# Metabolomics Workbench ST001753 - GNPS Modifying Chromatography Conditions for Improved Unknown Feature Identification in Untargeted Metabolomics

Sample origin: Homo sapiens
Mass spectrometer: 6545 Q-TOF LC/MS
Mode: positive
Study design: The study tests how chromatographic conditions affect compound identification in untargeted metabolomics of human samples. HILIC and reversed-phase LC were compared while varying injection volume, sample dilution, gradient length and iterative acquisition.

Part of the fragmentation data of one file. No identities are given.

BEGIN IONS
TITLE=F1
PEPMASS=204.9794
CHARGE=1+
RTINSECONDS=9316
64.9269 5
71.9521 4
72.9375 11
84.9598 100
90.9779 5
90.9935 34
92.9922 4
100.1128 5
114.8772 8
121.0052 43
126.9540 5
128.8714 17
130.0465 5
130.8884 6
142.9825 17
143.8581 8
143.9673 4
144.8661 78
160.9030 7
176.9606 5
184.9191 8
186.8751 5
END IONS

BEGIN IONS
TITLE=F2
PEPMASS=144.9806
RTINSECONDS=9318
42.0340 3
52.9414 4
55.9348 13
56.9417 15
56.9654 13
57.9351 100
58.9345 3
59.9307 8
59.9401 4
62.9294 25
67.9359 8
68.9431 7
71.9299 70
72.9374 60
82.9608 4
84.9454 61
85.9416 4
88.9075 24
88.9317 52
99.9640 5
100.9322 5
112.9629 4
END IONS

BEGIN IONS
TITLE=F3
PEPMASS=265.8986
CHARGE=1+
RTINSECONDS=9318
53.9398 15
55.9341 5
57.0715 8
58.9602 8
74.9317 6
83.0832 6
102.9478 5
111.9672 5
113.8689 42
121.0632 7
143.8587 11
157.8765 6
159.1158 7
159.8738 100
173.8674 9
181.8973 6
189.8468 6
189.8753 6
201.8667 6
203.8616 17
204.9072 7
217.8858 9
END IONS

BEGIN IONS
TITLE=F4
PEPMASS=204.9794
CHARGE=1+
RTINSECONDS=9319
40.9711 4
44.0513 6
55.9336 11
59.0062 4
72.9365 13
81.0327 6
84.9597 99
90.9940 10
91.0333 5
92.9915 10
100.9306 4
110.9604 7
114.8769 6
115.8640 5
121.0048 14
128.8732 24
130.8766 5
132.9719 6
143.8569 8
144.8659 100
155.0014 4
156.9651 5
END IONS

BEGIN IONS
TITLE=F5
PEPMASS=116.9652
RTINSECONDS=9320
55.9350 7
71.9296 100
72.9374 82
88.9323 22
END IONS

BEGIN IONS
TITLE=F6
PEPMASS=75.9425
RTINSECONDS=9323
40.4938 6
43.9553 100
46.9875 18
75.9455 32
END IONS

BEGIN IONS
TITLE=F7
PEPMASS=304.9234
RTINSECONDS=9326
45.0352 8
58.9608 11
84.9584 7
157.8758 7
168.8665 12
172.8586 28
187.8847 10
190.9203 7
196.8724 11
198.8067 8
199.7928 23
200.8000 23
201.8635 100
215.7862 8
222.9256 7
234.8374 7
240.8555 9
241.8614 8
242.8851 7
243.8584 7
244.7895 12
257.7613 7
END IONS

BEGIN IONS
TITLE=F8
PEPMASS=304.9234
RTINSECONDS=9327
56.9644 6
71.9292 4
87.0434 7
128.9611 6
129.8783 8
157.8733 25
173.8581 7
196.8699 5
197.8708 8
199.7922 20
199.8613 7
200.7990 12
201.8630 100
208.8466 9
215.7855 4
232.8818 7
242.7895 7
243.8678 9
246.8833 5
258.3192 6
276.8447 6
295.8027 6
END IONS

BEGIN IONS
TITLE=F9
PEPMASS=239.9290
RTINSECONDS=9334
43.0553 27
55.9351 100
65.0399 16
83.9478 18
84.9590 23
88.9523 32
97.9671 17
100.9299 42
101.9394 18
114.9632 25
115.9107 17
145.9294 16
148.9262 45
154.9785 16
162.9052 35
170.8653 21
188.9032 50
192.9176 20
194.8793 41
194.9301 26
198.8295 20
208.9110 53
END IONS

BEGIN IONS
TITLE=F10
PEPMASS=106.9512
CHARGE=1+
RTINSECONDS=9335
42.9768 19
44.9925 36
46.9873 25
50.9882 12
55.9354 21
56.9363 69
60.9854 8
62.9826 100
63.9425 5
64.9778 94
65.0380 12
71.9300 83
72.9372 60
73.9381 32
77.0409 11
78.9293 4
79.0530 14
80.0502 5
88.9346 7
88.9976 16
90.9265 9
91.0531 3
END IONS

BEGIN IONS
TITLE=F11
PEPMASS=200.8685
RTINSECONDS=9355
55.9350 4
72.9377 59
84.9599 8
98.9364 4
100.9320 4
110.9608 4
126.8778 13
128.8718 100
141.8615 8
143.8580 3
144.8642 4
154.8712 9
170.8663 5
172.8629 4
END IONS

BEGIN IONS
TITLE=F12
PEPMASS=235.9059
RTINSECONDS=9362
55.9347 21
56.9414 5
57.9349 7
71.9278 6
74.9328 5
84.9600 100
86.9631 12
99.9588 11
111.8681 8
113.8685 20
127.8782 9
129.8800 39
139.8887 8
148.9116 10
151.9155 6
157.8991 10
160.9080 12
176.8546 7
185.8925 15
191.8405 4
204.8885 18
217.9371 5
END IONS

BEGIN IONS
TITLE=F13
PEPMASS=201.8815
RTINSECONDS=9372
55.9352 72
58.0651 10
71.9286 5
71.9521 16
72.9374 17
73.9387 10
82.9539 6
84.9600 70
95.9641 6
100.9317 10
111.8692 41
111.8910 61
112.8752 12
113.8852 56
113.9056 19
127.8609 11
128.8695 21
129.8736 8
141.8628 100
143.8570 5
151.8652 7
157.8726 39
END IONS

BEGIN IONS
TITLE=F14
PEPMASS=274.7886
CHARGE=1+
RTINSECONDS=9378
51.9395 22
55.9345 30
57.9341 13
68.9336 28
127.8647 100
129.8804 41
145.8748 14
156.8873 18
157.8786 13
170.8646 15
172.8604 26
200.7961 17
211.7929 15
212.8399 19
213.7907 17
214.8009 29
214.9083 15
215.7866 83
215.8218 14
233.8419 19
242.7919 35
246.8041 12
END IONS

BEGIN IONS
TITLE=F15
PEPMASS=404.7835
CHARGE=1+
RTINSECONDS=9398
81.0696 21
168.8680 22
170.8661 58
242.8091 23
242.8653 26
270.8072 59
272.8034 33
273.7932 29
280.7660 42
299.2224 41
307.7243 35
314.7974 100
315.8036 28
318.7397 34
326.8145 23
328.7256 48
330.2148 37
331.7436 44
336.2580 21
343.7328 22
360.6886 20
367.2335 24
END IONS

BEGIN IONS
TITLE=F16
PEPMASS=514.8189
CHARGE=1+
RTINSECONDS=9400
318.7866 25
319.7907 20
349.8128 18
363.7881 42
364.7920 100
379.7616 34
380.7850 26
399.0157 26
404.7971 32
406.7778 18
409.7882 49
410.7893 16
417.6726 24
422.8070 38
425.8010 17
453.7772 25
454.7797 64
455.7791 20
469.0898 17
469.6697 32
474.2878 41
478.6748 44
END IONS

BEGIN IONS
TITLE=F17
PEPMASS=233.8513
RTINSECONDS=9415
55.9356 39
56.9429 8
57.9417 7
93.0690 9
99.9620 8
127.8639 100
128.8716 31
129.8754 9
130.8676 5
133.9224 18
143.8587 8
144.8660 9
145.8571 16
146.1757 5
146.8621 6
157.8969 7
160.8566 5
173.8372 9
176.8631 4
187.8289 14
202.8324 5
204.8291 7
END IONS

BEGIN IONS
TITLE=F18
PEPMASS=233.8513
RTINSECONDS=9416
55.9351 51
84.9578 6
97.9837 7
113.9078 5
127.8643 100
127.8849 25
128.8710 30
129.8718 18
129.8957 5
131.9475 8
133.9230 18
141.9867 9
143.8587 21
144.8654 24
148.8747 5
161.9199 6
173.8632 19
179.8205 6
187.8300 21
187.8736 6
189.8436 17
215.1482 9
END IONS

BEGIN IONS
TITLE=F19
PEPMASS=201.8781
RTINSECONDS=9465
40.9706 11
55.9350 90
72.9355 17
84.9599 100
86.0983 16
98.9378 3
111.8909 99
113.8871 21
113.9085 28
128.8918 8
129.8735 9
141.8651 31
144.8630 5
151.8658 8
156.9696 8
157.8750 6
174.0978 5
186.8311 7
END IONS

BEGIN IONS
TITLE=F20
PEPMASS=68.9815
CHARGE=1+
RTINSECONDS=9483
41.0384 100
END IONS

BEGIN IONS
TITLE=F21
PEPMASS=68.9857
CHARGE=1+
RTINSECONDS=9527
41.0405 4
42.0344 100
43.0111 13
49.9873 18
52.0324 11
55.9346 3
66.9682 33
END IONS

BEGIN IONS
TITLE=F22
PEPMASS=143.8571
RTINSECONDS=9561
41.0391 4
53.9384 3
55.9350 100
56.9430 3
57.9416 4
58.9427 12
70.0652 5
83.9311 5
98.0975 13
98.9608 10
END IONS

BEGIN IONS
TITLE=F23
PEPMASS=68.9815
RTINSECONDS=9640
40.0201 100
41.0393 36
42.0345 70
51.9841 35
END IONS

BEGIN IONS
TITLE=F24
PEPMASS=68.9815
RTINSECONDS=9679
40.4941 79
42.0341 100
42.0606 4
42.3813 4
65.9657 10
END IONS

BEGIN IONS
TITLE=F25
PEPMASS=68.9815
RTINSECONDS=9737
40.4941 41
40.9695 6
41.0394 38
42.0348 100
42.2537 8
52.9395 17
54.9380 27
55.9350 38
68.9852 4
END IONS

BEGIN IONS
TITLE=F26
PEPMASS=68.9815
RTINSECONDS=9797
40.9873 12
42.0336 100
42.0587 4
52.9381 8
65.9681 4
END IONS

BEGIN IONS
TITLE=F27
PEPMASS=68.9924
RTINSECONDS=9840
42.0342 100
51.0943 25
55.9350 61
65.9667 87
65.9893 5
END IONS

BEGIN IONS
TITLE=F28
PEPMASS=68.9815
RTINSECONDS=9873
40.4927 17
42.0342 68
49.0820 100
52.9412 16
END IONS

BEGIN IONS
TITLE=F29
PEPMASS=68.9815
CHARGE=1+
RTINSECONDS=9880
41.0130 27
42.0347 100
62.4847 36
END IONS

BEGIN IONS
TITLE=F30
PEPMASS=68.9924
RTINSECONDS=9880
40.4944 18
40.9875 33
42.0344 61
55.9346 100
56.9352 8
64.9710 47
65.9636 29
END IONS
